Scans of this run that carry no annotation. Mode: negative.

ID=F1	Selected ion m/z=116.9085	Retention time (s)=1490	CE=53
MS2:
63.4562 (62),
71.0504 (63),
73.6303 (49),
86.5502 (51),
99.9265 (100),
105.7974 (48)
END

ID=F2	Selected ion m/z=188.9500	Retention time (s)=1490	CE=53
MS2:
53.3922 (76),
86.6710 (79),
99.4958 (100)
END

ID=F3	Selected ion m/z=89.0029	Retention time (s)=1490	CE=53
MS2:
71.0139 (100),
72.9932 (17),
87.0094 (61)
END

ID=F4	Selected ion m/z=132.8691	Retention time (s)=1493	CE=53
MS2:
53.8263 (8),
83.5142 (9),
86.6177 (8),
132.8691 (100)
END

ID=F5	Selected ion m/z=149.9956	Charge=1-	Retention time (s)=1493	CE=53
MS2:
64.7312 (68),
66.7953 (67),
74.9702 (66),
85.6236 (70),
121.9706 (83),
149.9961 (100)
END

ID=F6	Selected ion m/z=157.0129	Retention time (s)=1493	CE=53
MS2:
89.0251 (100),
99.1279 (24),
121.0036 (20),
136.1236 (18)
END

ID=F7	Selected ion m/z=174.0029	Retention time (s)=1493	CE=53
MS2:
51.6692 (8),
58.2865 (8),
61.9884 (100),
88.7818 (8),
89.8257 (10),
128.9283 (9),
133.5928 (8),
148.2984 (8),
156.3734 (9),
167.6796 (10),
170.7703 (9)
END

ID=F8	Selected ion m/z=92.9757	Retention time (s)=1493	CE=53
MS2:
71.4117 (100)
END

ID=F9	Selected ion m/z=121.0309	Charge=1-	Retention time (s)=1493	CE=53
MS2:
61.9883 (100),
67.9428 (30),
94.0310 (50),
106.0857 (36)
END

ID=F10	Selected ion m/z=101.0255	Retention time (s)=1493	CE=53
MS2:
50.9378 (81),
54.4775 (76),
56.2598 (84),
56.6844 (74),
85.2073 (87),
91.0801 (100)
END

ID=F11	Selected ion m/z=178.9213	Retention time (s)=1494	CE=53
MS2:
51.8902 (53),
53.9055 (59),
54.2414 (66),
57.9757 (100),
63.1254 (61),
73.8686 (69),
81.2884 (65),
86.7357 (85),
172.0555 (67)
END

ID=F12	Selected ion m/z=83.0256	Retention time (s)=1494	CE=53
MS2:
53.3338 (64),
54.5940 (58),
58.6678 (63),
77.3540 (65),
83.0254 (100)
END

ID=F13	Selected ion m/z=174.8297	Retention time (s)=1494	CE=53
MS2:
58.0015 (30),
69.0817 (35),
90.9719 (45),
118.9677 (100),
133.9689 (40),
146.9633 (82),
174.8291 (57)
END

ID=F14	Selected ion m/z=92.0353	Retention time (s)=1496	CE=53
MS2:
58.5285 (3),
60.3678 (3),
69.3504 (3),
77.1287 (3),
92.0353 (100)
END

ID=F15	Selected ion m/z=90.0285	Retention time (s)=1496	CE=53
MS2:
69.8788 (5),
84.8973 (5),
90.0285 (100)
END

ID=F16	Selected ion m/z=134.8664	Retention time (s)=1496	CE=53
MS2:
57.0031 (8),
74.4317 (9),
82.4481 (8),
86.5871 (9),
87.6411 (8),
134.8667 (100)
END

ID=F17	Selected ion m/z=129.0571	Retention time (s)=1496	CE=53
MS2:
50.2956 (80),
52.9233 (78),
91.4508 (99),
91.9988 (100)
END

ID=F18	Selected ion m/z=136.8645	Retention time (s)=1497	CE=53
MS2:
51.4054 (22),
54.5001 (21),
61.4771 (22),
93.0354 (100),
102.5962 (26),
136.8645 (94)
END

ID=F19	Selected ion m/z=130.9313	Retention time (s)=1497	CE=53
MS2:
69.5095 (63),
71.5516 (59),
82.3608 (58),
125.1201 (100)
END

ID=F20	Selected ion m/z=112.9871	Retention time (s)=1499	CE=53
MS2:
68.9958 (100)
END

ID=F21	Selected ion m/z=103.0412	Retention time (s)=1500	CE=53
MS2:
57.0344 (55),
59.0137 (70),
73.0297 (46),
84.8756 (23),
103.0413 (100)
END

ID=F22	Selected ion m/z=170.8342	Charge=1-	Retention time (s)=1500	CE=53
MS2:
67.0542 (26),
90.8690 (27),
99.4802 (34),
106.8395 (29),
151.4305 (30),
170.8345 (100)
END

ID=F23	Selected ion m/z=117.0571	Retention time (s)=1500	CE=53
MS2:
73.0301 (34),
99.9270 (100),
103.0113 (28),
117.0574 (38)
END

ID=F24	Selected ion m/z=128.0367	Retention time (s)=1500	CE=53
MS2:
51.9600 (42),
54.9675 (47),
54.9930 (48),
78.9162 (52),
128.0371 (100)
END

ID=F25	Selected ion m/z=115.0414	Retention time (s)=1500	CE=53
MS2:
54.9798 (91),
57.4048 (100),
71.6866 (98)
END

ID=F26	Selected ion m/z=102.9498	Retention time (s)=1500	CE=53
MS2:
57.0344 (50),
59.0137 (100),
73.0296 (61),
74.0519 (33),
95.8905 (33)
END

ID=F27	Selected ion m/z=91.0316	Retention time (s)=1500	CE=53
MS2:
50.8657 (61),
54.3968 (61),
54.4859 (60),
83.0145 (81),
91.0299 (100)
END

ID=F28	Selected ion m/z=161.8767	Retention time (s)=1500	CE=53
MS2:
50.6074 (77),
59.9488 (92),
153.6822 (100)
END

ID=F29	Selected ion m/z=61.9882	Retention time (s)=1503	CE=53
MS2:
61.9883 (100)
END

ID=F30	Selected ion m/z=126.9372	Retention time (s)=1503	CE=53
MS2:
57.2937 (16),
69.9854 (19),
82.9466 (100)
END

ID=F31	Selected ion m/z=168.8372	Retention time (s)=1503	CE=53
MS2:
53.2710 (33),
62.5378 (36),
62.5980 (37),
62.6623 (34),
83.2400 (39),
87.0665 (36),
112.1637 (41),
168.8370 (100)
END

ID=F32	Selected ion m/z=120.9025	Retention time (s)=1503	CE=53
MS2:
62.0113 (93),
78.0544 (91),
83.8627 (100),
85.3134 (81)
END

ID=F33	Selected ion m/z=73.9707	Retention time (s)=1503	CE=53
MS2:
54.2006 (71),
54.2408 (100),
66.3060 (85),
69.1800 (95)
END

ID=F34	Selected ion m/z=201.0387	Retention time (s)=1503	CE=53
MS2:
56.7537 (31),
59.1681 (31),
73.0259 (39),
89.0251 (100),
104.4886 (37),
127.3327 (34),
184.7646 (40)
END

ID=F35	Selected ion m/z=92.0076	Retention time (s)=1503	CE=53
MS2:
51.4036 (92),
57.2514 (86),
62.0528 (84),
67.6706 (83),
72.4287 (84),
74.0240 (100),
76.8482 (92)
END

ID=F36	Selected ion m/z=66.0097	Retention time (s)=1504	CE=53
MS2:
50.7986 (7),
61.4063 (8),
66.0098 (100)
END

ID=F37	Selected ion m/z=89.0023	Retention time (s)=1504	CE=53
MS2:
71.0140 (100),
87.0093 (71)
END

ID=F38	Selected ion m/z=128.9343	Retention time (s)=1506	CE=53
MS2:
58.4986 (25),
58.5857 (25),
84.9438 (100),
126.9874 (29)
END

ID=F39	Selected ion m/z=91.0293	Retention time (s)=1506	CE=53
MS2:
58.1467 (69),
61.3727 (76),
63.3470 (81),
65.7650 (83),
71.0145 (66),
71.1444 (85),
72.5468 (73),
80.8316 (69),
91.0295 (100)
END

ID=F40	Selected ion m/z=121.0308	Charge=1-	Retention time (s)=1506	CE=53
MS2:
52.7123 (11),
62.8755 (10),
78.4531 (14),
90.6354 (13),
101.4323 (12),
121.0310 (100)
END

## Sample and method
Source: Rattus norvegicus
Mass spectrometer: Thermo Q Exactive Orbitrap
Sample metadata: time: 3 weeks treatment; dose: 15 mg/kg/day; health: chronic social isolation (depression model); material: serum; treatment: fluoxetine; group: Chronic social isolation
Title: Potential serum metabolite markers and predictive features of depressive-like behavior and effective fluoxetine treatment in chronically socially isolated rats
